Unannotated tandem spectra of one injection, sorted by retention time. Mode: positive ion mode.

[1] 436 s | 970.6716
970.660=1.00,418.187=0.12,910.640=0.10,911.646=0.08,400.178=0.07,372.182=0.07,354.172=0.06,798.510=0.06,344.189=0.03,336.162=0.03,851.626=0.03,912.647=0.03,419.192=0.03,326.174=0.03

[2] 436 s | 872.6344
323.113=1.00,870.607=0.92,305.104=0.54,812.597=0.51,362.160=0.48,700.474=0.48,259.097=0.41,815.563=0.41,277.110=0.38,813.612=0.36,760.492=0.35,755.540=0.26,643.408=0.25,703.433=0.24

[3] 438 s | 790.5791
787.589=1.00,786.586=0.87,677.424=0.75,279.087=0.61,617.404=0.54,729.528=0.52,505.278=0.45,788.586=0.40,678.440=0.40,730.530=0.31,565.300=0.28,618.409=0.23,548.393=0.22,674.464=0.21

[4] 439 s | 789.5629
789.551=1.00,786.585=0.12,729.527=0.09,279.088=0.08,617.402=0.08,787.588=0.07,677.422=0.07,505.277=0.04,730.531=0.04,618.405=0.04,678.432=0.03,297.098=0.03,565.296=0.03,674.458=0.03

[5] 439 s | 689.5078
577.370=1.00,579.382=0.56,465.246=0.55,578.379=0.49,466.246=0.31,467.263=0.15,686.437=0.12

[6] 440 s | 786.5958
279.089=1.00,617.403=0.94,729.525=0.84,677.422=0.55,505.276=0.50,297.099=0.37,674.460=0.36,784.570=0.32,730.530=0.21,565.297=0.19,207.102=0.17,675.461=0.17,235.098=0.17,562.338=0.16

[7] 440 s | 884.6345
884.622=1.00,824.599=0.16,374.163=0.10,712.473=0.08,328.155=0.06,825.601=0.05,713.474=0.05,600.348=0.05,772.494=0.04,302.178=0.03,282.152=0.03,773.495=0.03,392.171=0.03,346.166=0.03

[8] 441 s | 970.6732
418.187=1.00,326.178=0.75,372.181=0.71,911.656=0.67,910.630=0.64,354.171=0.54,400.179=0.43,912.662=0.39,373.190=0.33,433.233=0.33,474.244=0.25,686.390=0.24,798.511=0.23,382.166=0.22

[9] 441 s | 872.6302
323.115=1.00,872.620=0.74,870.603=0.61,259.100=0.56,305.103=0.48,815.569=0.30,287.093=0.28,277.105=0.28,379.175=0.18,871.095=0.16,868.645=0.16,324.125=0.14,221.079=0.12,245.082=0.11

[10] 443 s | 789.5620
789.551=1.00,617.404=0.12,279.089=0.12,729.527=0.11,786.583=0.11,787.586=0.06,505.277=0.06,730.529=0.06,618.406=0.05,297.097=0.05,677.423=0.04,674.461=0.03,261.078=0.03,280.092=0.03

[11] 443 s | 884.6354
884.626=1.00,824.600=0.14,374.161=0.12,712.476=0.10,825.605=0.08,772.498=0.05,600.350=0.05,328.158=0.05,713.481=0.04,356.155=0.03,375.164=0.03,302.181=0.03,346.168=0.03,300.159=0.02

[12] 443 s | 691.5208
691.511=1.00,689.496=0.56,579.389=0.11,577.369=0.09,465.248=0.06,578.374=0.05,467.258=0.04,580.387=0.03,466.248=0.03,353.126=0.02,581.388=0.02,403.243=0.01

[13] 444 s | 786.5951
786.585=1.00,279.088=0.74,729.528=0.74,617.402=0.63,784.570=0.46,505.277=0.38,677.423=0.34,297.096=0.31,674.459=0.22,730.532=0.18,261.080=0.16,233.081=0.14,675.463=0.11,618.409=0.11

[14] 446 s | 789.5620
789.551=1.00,279.089=0.27,297.099=0.10,729.526=0.09,617.400=0.08,261.078=0.08,233.081=0.07,505.277=0.05,251.092=0.04,677.423=0.04,730.532=0.04,786.578=0.04,280.092=0.04,618.406=0.04

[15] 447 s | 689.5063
689.497=1.00,577.368=0.25,465.248=0.13,578.370=0.08,579.385=0.05,466.255=0.05,353.123=0.04,467.257=0.02,521.305=0.02,686.443=0.01

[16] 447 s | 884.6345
884.623=1.00,824.605=0.12,712.478=0.08,374.161=0.07,713.479=0.06,825.602=0.05,772.500=0.05,629.406=0.04,302.178=0.03,346.169=0.03,300.158=0.03,600.349=0.03,328.155=0.03,773.517=0.03

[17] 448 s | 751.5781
751.570=1.00,469.312=0.11,709.373=0.05,749.516=0.05,709.519=0.04

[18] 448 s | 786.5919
279.089=1.00,297.097=0.59,729.528=0.43,617.404=0.36,261.078=0.28,251.093=0.27,677.423=0.24,233.082=0.23,505.275=0.22,784.568=0.15,353.163=0.13,280.093=0.10,678.436=0.09,361.235=0.08

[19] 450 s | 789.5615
789.553=1.00,279.089=0.30,297.101=0.08,233.083=0.07,786.054=0.06,617.403=0.06,729.529=0.06,251.093=0.05,505.276=0.05,786.561=0.04,261.079=0.04,280.092=0.04,677.430=0.03,678.449=0.03

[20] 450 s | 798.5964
798.588=1.00,686.461=0.23,574.337=0.12,687.465=0.10,575.336=0.04,462.211=0.03,688.459=0.03,795.593=0.02,556.325=0.02,796.590=0.02,557.327=0.01,444.206=0.01,518.276=0.01

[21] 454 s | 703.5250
703.515=1.00,591.387=0.14,479.262=0.07,592.391=0.05,480.266=0.02,367.138=0.01,593.393=0.01,461.247=0.01,349.129=0.01,535.324=0.01,517.310=0.01

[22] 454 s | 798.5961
798.587=1.00,686.460=0.23,687.466=0.10,574.336=0.10,575.342=0.04,462.214=0.03,689.461=0.02,463.219=0.02,688.469=0.02,444.203=0.02,612.386=0.02,500.273=0.01

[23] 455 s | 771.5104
703.513=1.00,704.516=0.44,591.388=0.20,705.516=0.13,479.256=0.07,592.390=0.05,480.263=0.03,706.501=0.03,687.542=0.03

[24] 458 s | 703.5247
703.518=1.00,591.390=0.17,479.266=0.07,592.393=0.06,480.269=0.01,461.256=0.01,367.141=0.01,593.402=0.01,701.538=0.01,423.207=0.01,517.317=0.01

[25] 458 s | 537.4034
537.399=1.00,369.213=0.01

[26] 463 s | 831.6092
831.601=1.00,719.473=0.15,607.347=0.10,720.476=0.09,685.444=0.08,589.332=0.07,721.483=0.04,701.454=0.04,477.212=0.04,608.362=0.03,686.437=0.03,829.605=0.03,495.232=0.03

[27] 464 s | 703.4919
322.168=1.00,591.390=0.68,479.265=0.64,462.283=0.59,350.164=0.47,286.147=0.47,434.291=0.45,701.533=0.40,304.155=0.36,546.413=0.35,592.410=0.34,435.297=0.22,245.122=0.20,480.288=0.16

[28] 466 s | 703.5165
703.511=1.00,591.387=0.15,462.283=0.12,322.166=0.11,479.262=0.11,286.143=0.09,434.284=0.09,350.162=0.08,592.395=0.07,304.151=0.06,480.275=0.06,276.160=0.04,226.960=0.04,245.122=0.04

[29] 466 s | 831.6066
831.597=1.00,719.466=0.11,607.345=0.11,720.479=0.08,589.332=0.06,685.430=0.05,829.609=0.05,701.455=0.04

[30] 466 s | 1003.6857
1000.703=1.00,1001.713=0.76,377.127=0.58,944.650=0.39,943.642=0.38,378.126=0.37,359.114=0.34,395.133=0.29,331.119=0.25,831.519=0.22,941.684=0.21,333.124=0.21,313.109=0.20,349.128=0.17

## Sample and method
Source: Pseudomonas fluorescens
Acquired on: micrOTOF-Q II
Material: bacterial culture extract
Method: micrOTOF-Q II
Title: 370 UK Pseudomonas
Tags: Pseudomonas, specialized metabolites, natural products
Accession: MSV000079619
